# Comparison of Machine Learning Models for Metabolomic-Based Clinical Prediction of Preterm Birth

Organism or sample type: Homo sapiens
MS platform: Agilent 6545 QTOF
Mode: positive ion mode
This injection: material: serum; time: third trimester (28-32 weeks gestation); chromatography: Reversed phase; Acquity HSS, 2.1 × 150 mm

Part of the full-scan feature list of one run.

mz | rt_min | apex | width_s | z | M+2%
267.647 | 10.12 | 2.3e4 | 7 | 2 | -
991.670 | 10.12 | 4.8e3 | 3 | 1 | 10
104.107 | 10.12 | 5.7e3 | 6 | 1 | -
568.337 | 10.14 | 1.5e4 | 4 | 1 | 4
546.355 | 10.15 | 2.0e4 | 4 | 1 | 3
289.154 | 10.16 | 1.1e4 | 4 | 1 | -
635.433 | 10.20 | 5.2e3 | 10 | 1 | 6
446.285 | 10.22 | 7.2e3 | 11 | - | -
563.358 | 10.25 | 6.4e3 | 12 | 2 | -
90.507 | 10.31 | 6.6e3 | 137 | - | -
541.345 | 10.31 | 7.2e3 | 12 | 1 | -
424.271 | 10.32 | 6.1e3 | 11 | - | -
235.170 | 10.36 | 2.8e4 | 3 | 1 | -
331.187 | 10.37 | 5.8e3 | 4 | 1 | -
309.206 | 10.38 | 1.4e4 | 3 | 1 | 2
553.335 | 10.41 | 9.0e4 | 3 | 1 | 3
531.352 | 10.41 | 4.5e3 | 3 | 1 | 17
269.209 | 10.43 | 1.9e4 | 4 | 1 | -
519.332 | 10.43 | 7.3e3 | 13 | 2 | -
313.235 | 10.44 | 1.5e4 | 3 | 1 | -
280.655 | 10.44 | 6.3e3 | 6 | - | -
544.337 | 10.45 | 1.9e4 | 5 | 1 | 3
522.355 | 10.45 | 5.4e4 | 5 | 1 | 2
357.261 | 10.46 | 6.5e3 | 3 | 1 | -
481.277 | 10.49 | 6.2e4 | 3 | 1 | 2
497.319 | 10.53 | 8.0e3 | 11 | 2 | -
365.135 | 10.62 | 6.2e3 | 7 | 1 | -
475.306 | 10.63 | 7.4e3 | 12 | 2 | -
592.379 | 10.63 | 4.6e3 | 13 | 2 | -
277.180 | 10.66 | 1.5e4 | 3 | 1 | -
178.581 | 10.66 | 4.7e3 | 4 | 2 | -
570.366 | 10.72 | 5.7e3 | 12 | 2 | -
453.292 | 10.74 | 6.0e3 | 11 | 1 | -
281.172 | 10.81 | 9.8e3 | 3 | 1 | -
548.353 | 10.83 | 6.3e3 | 11 | 1 | -
379.188 | 10.88 | 9.8e3 | 3 | 1 | 4
291.229 | 10.90 | 3.0e4 | 4 | 1 | -
301.141 | 10.94 | 1.0e5 | 4 | 1 | 1
526.339 | 10.96 | 5.6e3 | 13 | - | -
331.187 | 11.01 | 8.9e3 | 3 | 1 | -
